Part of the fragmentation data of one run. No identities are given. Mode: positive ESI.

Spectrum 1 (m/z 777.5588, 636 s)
146.981/100.0 597.481/67.6 575.500/45.0 184.073/44.5 721.475/30.6 598.490/20.1 263.233/18.5 478.325/17.4 163.018/14.8 576.514/13.9

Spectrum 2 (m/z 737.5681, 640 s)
184.073/100.0 734.563/36.3 735.572/25.0 733.556/20.5 185.075/16.8 186.076/8.5 125.003/2.6

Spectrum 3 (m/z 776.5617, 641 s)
146.982/100.0 184.071/76.4 597.477/45.9 575.505/45.7 721.494/28.7 147.114/25.5 722.485/21.6 392.285/20.6 465.229/18.6 774.604/18.1 185.071/17.2

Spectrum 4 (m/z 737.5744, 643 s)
184.073/100.0 734.564/22.7 735.573/22.7 185.075/18.6 186.077/14.6 733.551/14.1 124.999/7.8

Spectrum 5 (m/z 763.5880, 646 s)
184.074/100.0 760.583/14.0 759.578/12.2 185.077/11.8 761.587/6.8 186.077/5.5 125.000/3.8

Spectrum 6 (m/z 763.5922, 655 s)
184.075/100.0 759.570/18.8 760.586/18.3 185.078/14.2 761.584/7.6 125.002/4.6 186.079/3.3 577.523/2.9

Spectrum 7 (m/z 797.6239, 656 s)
184.073/100.0 797.620/17.1 794.593/16.2 793.593/13.7 185.081/13.5 780.558/9.6 339.287/9.4 605.542/8.9 124.997/7.9 654.550/7.6 606.552/6.3 795.596/5.7

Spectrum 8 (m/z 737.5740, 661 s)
184.074/100.0 734.564/28.9 735.576/20.7 185.077/14.9 733.550/7.4 125.000/6.2 551.503/6.2

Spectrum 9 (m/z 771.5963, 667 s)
184.073/100.0 768.566/19.3 767.582/16.7 769.574/16.1 628.539/15.6 185.077/14.6 627.536/13.9 146.983/7.1 186.073/6.1 395.304/5.8 629.535/5.5 341.310/4.9

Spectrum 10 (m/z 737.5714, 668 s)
184.073/100.0 734.565/32.7 735.571/26.4 185.074/15.8 733.550/8.5 186.076/6.9 124.999/3.7

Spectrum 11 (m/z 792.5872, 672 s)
184.073/100.0 792.581/19.1 605.545/10.1 125.001/5.5 146.980/5.1 606.547/4.1 185.075/4.1 788.554/3.7 790.542/3.7 186.071/3.1 281.265/2.6 341.306/2.3

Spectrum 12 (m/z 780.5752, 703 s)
184.074/100.0 185.075/6.9 778.551/6.6 780.571/6.1 146.980/4.4

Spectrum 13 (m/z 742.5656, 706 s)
184.072/100.0 742.565/15.0 185.077/8.3 603.532/7.1 604.537/6.6 124.999/4.9 740.550/3.8 186.077/2.2 146.984/2.0

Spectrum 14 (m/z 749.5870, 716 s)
184.073/100.0 746.570/27.3 747.580/16.6 749.592/12.0 361.273/10.7 185.078/9.1 125.000/8.5 392.287/8.2 611.540/7.8 133.101/4.9 745.592/4.7 186.076/4.2 121.102/3.7 129.058/3.7 362.282/3.2 389.315/3.0 109.104/2.9 484.268/2.8

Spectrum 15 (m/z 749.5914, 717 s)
184.075/100.0 361.274/18.9 746.574/17.8 392.290/15.9 747.572/15.0 185.076/14.1 611.540/7.9 749.586/7.7 745.598/7.2 186.078/6.0 203.177/5.9 605.554/5.6 121.099/5.3 307.302/5.1 125.001/4.8 133.104/4.8 612.548/4.1 294.318/3.6

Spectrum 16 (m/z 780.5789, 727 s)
184.072/100.0 780.576/12.6 339.280/8.1 778.538/7.4 124.998/6.5 185.073/6.2 599.490/5.7 361.271/5.1

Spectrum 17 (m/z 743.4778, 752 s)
184.071/100.0 195.002/8.6 550.481/6.6 549.489/4.5 185.075/4.0 743.475/3.5 734.562/3.4 124.998/2.9

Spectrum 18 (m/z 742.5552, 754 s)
184.072/100.0 549.484/11.9 550.492/9.7 551.487/9.6 124.998/5.6 195.002/3.9

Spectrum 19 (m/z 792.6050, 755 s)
184.073/100.0 605.536/15.4 734.561/13.0 735.582/10.6 339.286/10.0 185.080/8.9 337.266/8.6 601.512/8.6 335.260/6.3 265.243/6.2 340.283/5.8 737.501/5.8 788.604/5.6 124.999/5.5 606.532/5.1 736.579/4.7 603.526/4.6

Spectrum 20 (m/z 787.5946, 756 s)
184.071/100.0 601.512/19.1 185.073/11.9 784.574/11.8 600.510/10.1 337.270/8.4 785.579/8.2 339.282/7.7 146.982/6.3 338.269/5.7 599.492/5.0 313.271/4.6 783.564/4.5 605.543/4.2 602.520/4.2

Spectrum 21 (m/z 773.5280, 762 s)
184.073/100.0 770.492/13.0 770.595/11.8 339.286/10.4 185.076/10.1 195.002/9.8 771.589/7.3 769.511/6.4 459.246/5.7 601.512/5.7

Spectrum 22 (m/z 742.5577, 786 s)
184.074/100.0 599.514/7.1 550.495/6.5 125.001/6.1 195.002/5.7 549.487/5.0 146.983/5.0

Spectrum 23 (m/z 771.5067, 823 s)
184.072/100.0 195.002/29.4 771.512/28.5 578.515/12.8 577.520/9.3 769.576/7.2 579.520/6.7 185.077/6.1 125.000/5.7 266.255/5.2 313.272/4.5

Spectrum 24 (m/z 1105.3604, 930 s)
725.558/100.0 184.075/70.5 726.561/38.1 666.488/33.7 756.562/29.7 667.491/18.4 668.503/15.8 727.560/15.3 703.573/14.1 778.540/12.3 782.576/11.8 542.485/11.0 783.577/9.3 757.563/8.2 198.092/8.1 543.501/8.1 723.511/7.3 697.492/7.2

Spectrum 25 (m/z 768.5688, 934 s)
184.074/100.0 768.559/25.1 577.524/15.8 766.548/12.9 625.517/11.9 146.984/8.4 578.525/6.8 626.511/6.6 125.000/6.4 339.295/6.4 203.182/5.2 764.561/5.2 185.080/4.9 725.555/4.9 757.552/4.6

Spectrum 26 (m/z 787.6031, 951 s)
184.074/100.0 787.602/14.0 185.077/10.1 783.568/8.0 784.576/6.1 125.000/4.5 785.576/2.3

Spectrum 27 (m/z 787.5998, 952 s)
184.073/100.0 787.600/13.8 783.565/11.6 784.570/8.2 185.076/6.5

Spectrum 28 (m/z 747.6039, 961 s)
184.073/100.0 747.608/19.7 185.077/17.7 361.271/14.6 744.557/13.4 609.523/12.4 387.282/9.9 390.275/8.8 603.529/8.4 745.550/7.7 743.542/6.7 124.999/6.5 484.271/6.2 602.519/6.0 388.282/5.5 463.208/5.4 364.252/5.2 279.262/4.3

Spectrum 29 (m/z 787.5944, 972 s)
184.072/100.0 783.564/24.9 185.075/14.3 784.568/14.2 787.597/10.7 785.573/6.2 124.999/4.0 186.075/3.5

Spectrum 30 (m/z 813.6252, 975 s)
184.074/100.0 810.600/14.2 811.660/12.8 811.601/12.0 185.076/11.8 125.000/9.4 809.584/8.4 186.078/3.2

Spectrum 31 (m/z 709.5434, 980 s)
184.074/100.0 706.537/40.4 707.541/22.9 185.075/10.6 125.001/2.5

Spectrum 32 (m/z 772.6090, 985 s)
184.072/100.0 772.608/23.4 770.566/17.9 185.073/11.2 124.997/5.4 768.576/4.3

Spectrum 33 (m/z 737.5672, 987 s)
184.072/100.0 734.560/25.7 735.565/20.0 185.075/14.4 733.549/7.6 124.999/4.7 186.076/2.3

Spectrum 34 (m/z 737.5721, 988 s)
184.073/100.0 734.563/26.4 735.566/19.3 185.075/10.6 733.549/6.9 125.000/4.4 186.076/4.4 737.582/2.1

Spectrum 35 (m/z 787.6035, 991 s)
184.074/100.0 787.604/10.3 185.076/9.0 783.571/8.6 784.574/6.4 124.999/3.1 186.079/3.0 785.574/2.0

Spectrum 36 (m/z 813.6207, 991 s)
184.073/100.0 810.594/27.4 809.583/23.2 185.076/13.5 811.665/7.5 811.599/7.4 125.000/6.4 813.631/2.7 186.076/2.4

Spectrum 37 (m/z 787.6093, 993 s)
184.076/100.0 787.606/13.0 783.578/12.4 185.079/7.5 784.581/6.8 125.001/3.2 785.588/2.9 186.079/2.5

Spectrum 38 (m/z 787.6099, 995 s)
184.076/100.0 787.608/14.1 185.078/11.2 783.580/7.0 784.582/4.4 186.080/2.6 125.001/2.6

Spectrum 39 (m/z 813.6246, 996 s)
184.075/100.0 810.595/21.4 185.078/17.0 809.594/15.7 811.613/9.1 811.666/7.3 125.001/5.9 186.081/4.6 813.622/3.9 627.544/3.4 208.000/2.5

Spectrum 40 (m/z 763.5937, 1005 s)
184.073/100.0 760.580/26.0 761.585/18.4 185.075/13.2 125.001/4.1 759.571/4.0

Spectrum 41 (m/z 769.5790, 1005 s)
184.073/100.0 577.521/11.4 578.532/11.0 185.074/8.7 767.586/8.4 124.998/6.3

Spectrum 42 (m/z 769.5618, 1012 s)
184.073/100.0 577.523/11.8 627.548/11.8 185.076/9.8 732.560/9.2 769.570/6.9 549.473/6.7 146.981/6.0 766.561/5.7 628.539/5.1 767.567/5.1 578.511/4.7

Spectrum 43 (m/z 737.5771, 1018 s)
184.075/100.0 734.566/20.2 185.077/14.8 733.557/11.2 735.570/9.7 186.078/5.3 125.000/2.7

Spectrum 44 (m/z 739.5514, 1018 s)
184.073/100.0 735.572/49.7 736.568/40.7 737.579/16.3 186.079/12.4 185.079/10.1 732.556/7.5 601.535/7.4 187.076/6.6 551.498/6.4 549.493/5.8

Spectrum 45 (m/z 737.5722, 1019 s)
184.074/100.0 734.566/28.9 733.556/18.3 185.077/14.6 735.570/14.3 186.078/4.4 125.001/3.8

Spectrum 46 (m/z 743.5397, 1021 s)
184.074/100.0 732.557/18.9 146.979/17.0 185.077/11.0 601.521/9.1 706.543/8.7 733.563/8.3 734.575/7.1 602.528/5.6 551.506/5.6

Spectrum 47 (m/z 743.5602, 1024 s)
184.073/100.0 146.985/9.9 732.549/7.8 186.073/7.3 549.476/7.3 721.494/5.8 728.533/5.4 185.079/5.3 706.546/5.0 523.481/4.7

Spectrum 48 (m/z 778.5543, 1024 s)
184.074/100.0 146.983/30.1 575.503/11.7 598.490/7.2 597.487/6.4 721.482/5.5 124.999/4.8 185.077/3.9 577.513/3.8 465.227/3.7 576.495/3.5 239.239/3.4 723.503/3.1 441.231/2.6

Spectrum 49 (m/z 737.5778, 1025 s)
184.075/100.0 734.569/33.5 735.574/17.3 733.558/13.6 185.078/12.7 186.079/4.9 125.002/3.8

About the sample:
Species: Homo sapiens
Instrument: maXis
Study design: Explanted lungs from three cystic fibrosis patients were sectioned and the tissue pieces extracted for untargeted LC-MS/MS metabolomics. The aim was to map the chemical environments, including drugs and microbial metabolites, within and between lungs.
Extract: ethyl acetate:methanol:water 2:2:1
Material: lung tissue
Clinical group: cystic fibrosis
Study: Cystic Fibrosis Human lung tissue
Accession: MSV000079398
